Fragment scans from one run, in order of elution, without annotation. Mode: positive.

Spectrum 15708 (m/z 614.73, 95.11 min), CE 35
(241.22,24);(307.33,20);(335.52,23);(459.48,20);(493.17,26);(533.01,22);(547.26,25);(551.23,41);(567.58,21);(578.10,40);(579.09,75);(583.28,34);(596.65,100);(597.44,57)

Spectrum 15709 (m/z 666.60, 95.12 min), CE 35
(281.14,21);(311.32,42);(417.52,45);(469.45,42);(519.43,33);(547.29,22);(579.28,71);(599.08,22);(609.56,35);(623.22,28);(631.35,28);(633.17,50);(649.54,100);(650.64,73)

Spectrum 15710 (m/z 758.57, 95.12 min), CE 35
(224.31,59);(341.23,38);(446.19,53);(450.28,42);(462.63,56);(513.61,71);(516.41,51);(573.77,52);(584.18,51);(632.80,57);(644.76,61);(696.05,41);(699.67,66);(741.00,100)

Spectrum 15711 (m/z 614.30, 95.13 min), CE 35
(281.00,23);(291.21,20);(296.55,21);(299.09,26);(307.55,41);(343.19,25);(351.41,24);(465.36,33);(524.31,35);(555.62,32);(567.54,29);(572.42,25);(595.56,26);(596.84,100)

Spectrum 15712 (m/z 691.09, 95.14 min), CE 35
(221.20,15);(333.24,22);(337.17,17);(401.13,18);(406.33,15);(435.21,35);(531.76,17);(617.16,18);(631.87,51);(637.82,19);(643.71,21);(647.60,37);(672.37,100);(673.61,38)

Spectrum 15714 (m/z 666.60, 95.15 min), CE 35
(285.33,17);(365.34,33);(428.84,18);(439.16,16);(445.30,29);(459.59,32);(493.38,14);(503.59,18);(537.54,35);(547.42,45);(551.37,14);(626.53,16);(649.33,100);(650.01,45)

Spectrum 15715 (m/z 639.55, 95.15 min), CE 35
(331.06,14);(369.20,35);(387.17,19);(389.14,98);(390.25,67);(406.68,34);(407.76,29);(513.45,15);(520.42,13);(611.55,14);(612.51,34);(621.57,38);(622.55,100);(623.45,19)

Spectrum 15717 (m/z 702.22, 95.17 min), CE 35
(266.91,29);(355.16,32);(428.96,100);(445.18,71);(447.28,47);(505.42,30);(539.30,28);(557.13,24);(603.54,28);(641.50,44);(643.47,49);(667.09,25);(683.36,87);(684.56,95)

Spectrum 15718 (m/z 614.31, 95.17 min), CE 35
(265.00,12);(307.39,49);(451.50,24);(455.24,17);(469.52,12);(481.43,21);(509.44,20);(547.45,13);(555.17,23);(567.66,22);(569.40,15);(572.32,38);(596.44,81);(597.35,100)

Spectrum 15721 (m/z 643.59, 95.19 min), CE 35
(219.03,24);(269.09,27);(279.19,33);(335.54,25);(347.86,28);(390.40,30);(443.51,21);(447.41,26);(503.48,21);(584.56,29);(608.18,34);(625.88,74);(626.72,91);(627.50,100)

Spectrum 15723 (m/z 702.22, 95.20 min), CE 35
(265.16,22);(341.13,54);(355.20,25);(367.15,31);(389.43,20);(429.10,100);(444.91,39);(609.35,22);(628.47,20);(649.22,22);(666.46,67);(683.38,70);(684.19,52);(685.09,55)

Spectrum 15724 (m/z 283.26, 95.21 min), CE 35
(109.04,7);(122.99,10);(135.11,14);(149.04,7);(163.16,7);(176.97,9);(185.06,9);(199.04,7);(213.16,6);(227.04,10);(247.21,39);(248.34,10);(265.18,100);(266.24,15)

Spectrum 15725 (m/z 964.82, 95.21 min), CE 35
(301.13,100);(371.31,38);(523.41,48);(634.48,43);(640.22,40);(653.67,66);(654.38,40);(703.35,43);(714.64,48);(829.27,72);(851.02,41);(859.15,48);(904.24,48);(945.75,73)

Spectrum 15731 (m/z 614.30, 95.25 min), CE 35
(277.27,43);(305.29,35);(415.46,54);(509.44,35);(515.48,46);(555.70,42);(565.30,64);(567.58,75);(568.58,91);(570.61,33);(587.15,36);(595.57,56);(596.56,72);(597.28,100)

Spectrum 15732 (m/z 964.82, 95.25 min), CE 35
(310.40,50);(370.36,80);(468.14,42);(473.04,69);(599.70,40);(698.58,31);(701.76,46);(730.54,58);(752.76,74);(819.93,85);(867.55,41);(892.28,41);(932.32,49);(946.77,100)

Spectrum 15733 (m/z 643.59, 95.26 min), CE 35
(223.22,20);(309.43,27);(335.50,44);(336.40,24);(353.18,19);(373.09,20);(397.27,21);(498.22,22);(535.64,26);(581.65,20);(609.27,28);(626.35,90);(627.06,100);(643.65,33)

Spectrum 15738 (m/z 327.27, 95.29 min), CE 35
(94.91,2);(129.07,3);(129.97,2);(143.07,2);(144.03,3);(155.07,2);(214.10,4);(228.17,3);(249.25,4);(250.13,6);(282.19,11);(292.21,4);(309.19,8);(310.28,100)

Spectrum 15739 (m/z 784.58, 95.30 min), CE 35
(283.30,41);(472.25,30);(474.84,31);(484.63,35);(519.08,33);(521.30,45);(579.52,44);(624.31,47);(653.62,40);(696.79,30);(740.66,38);(752.40,31);(765.59,85);(766.51,100)

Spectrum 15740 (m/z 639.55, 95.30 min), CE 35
(320.06,28);(333.31,26);(369.37,29);(371.41,33);(389.31,100);(390.37,51);(406.93,43);(408.06,25);(482.59,22);(591.43,31);(594.45,21);(611.54,43);(621.59,74);(622.63,89)

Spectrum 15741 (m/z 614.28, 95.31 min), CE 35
(307.41,29);(311.13,21);(360.28,19);(449.18,25);(509.58,38);(526.45,19);(533.47,20);(565.34,29);(567.61,30);(572.06,27);(579.45,50);(595.58,46);(596.46,39);(597.34,100)

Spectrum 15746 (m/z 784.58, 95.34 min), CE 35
(358.20,53);(364.76,43);(368.37,49);(388.35,97);(432.15,48);(617.57,77);(640.88,46);(644.80,49);(663.80,55);(693.27,48);(710.40,52);(765.27,100);(766.59,100);(767.41,46)

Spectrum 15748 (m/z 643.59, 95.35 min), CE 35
(308.26,17);(335.48,83);(336.48,24);(355.04,12);(383.23,14);(397.54,15);(513.47,13);(585.70,19);(597.53,15);(607.03,19);(609.78,16);(625.32,100);(626.00,21);(643.55,29)

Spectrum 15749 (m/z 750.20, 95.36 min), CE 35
(313.45,16);(337.35,12);(469.59,14);(481.20,12);(521.44,100);(522.42,28);(570.23,10);(576.44,13);(605.36,13);(663.32,9);(713.43,14);(715.17,12);(731.54,38);(732.42,17)

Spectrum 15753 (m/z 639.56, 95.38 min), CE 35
(369.31,23);(371.34,9);(387.15,21);(389.23,64);(406.48,24);(407.11,30);(429.93,10);(487.22,7);(527.50,10);(548.86,7);(579.50,8);(603.18,8);(611.56,14);(621.42,100)

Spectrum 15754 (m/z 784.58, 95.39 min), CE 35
(436.13,52);(464.32,48);(478.49,48);(522.27,68);(542.20,86);(594.25,47);(633.28,82);(679.27,99);(700.57,46);(735.59,53);(742.70,100);(748.19,49);(749.11,89);(766.58,71)

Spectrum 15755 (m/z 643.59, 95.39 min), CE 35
(279.21,14);(335.42,74);(336.43,16);(347.36,17);(385.43,14);(426.46,19);(439.21,24);(449.81,19);(513.33,16);(545.55,18);(590.42,14);(625.36,100);(626.64,20);(643.65,82)

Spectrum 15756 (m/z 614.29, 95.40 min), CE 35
(269.11,14);(352.50,16);(455.69,14);(489.47,22);(539.37,27);(546.75,21);(560.78,14);(567.62,36);(573.00,18);(579.25,26);(587.07,18);(595.81,44);(596.60,24);(597.23,100)

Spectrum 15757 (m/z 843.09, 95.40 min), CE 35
(299.32,47);(359.13,35);(412.96,28);(426.37,43);(433.21,36);(449.32,100);(486.52,39);(509.63,38);(667.34,39);(713.12,38);(715.75,35);(726.08,33);(807.44,29);(825.51,46)

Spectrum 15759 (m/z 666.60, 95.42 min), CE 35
(338.99,20);(459.82,29);(476.23,52);(489.28,25);(545.98,30);(578.39,26);(601.70,20);(603.80,30);(606.32,51);(617.57,25);(621.23,45);(630.58,56);(648.63,100);(649.68,67)

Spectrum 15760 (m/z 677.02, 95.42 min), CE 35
(321.35,29);(361.16,23);(379.10,20);(419.32,23);(423.29,32);(455.28,25);(522.32,18);(572.60,36);(588.38,19);(617.43,32);(621.96,22);(658.67,100);(659.54,64);(676.83,24)

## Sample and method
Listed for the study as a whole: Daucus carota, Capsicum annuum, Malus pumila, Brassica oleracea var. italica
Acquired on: LTQ-FT (Thermo Fisher Scientific)
Sample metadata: tissue: flesh of fruit; isolate: KDRI2022_SE62_KP007; organism: Vitis sp.
Study: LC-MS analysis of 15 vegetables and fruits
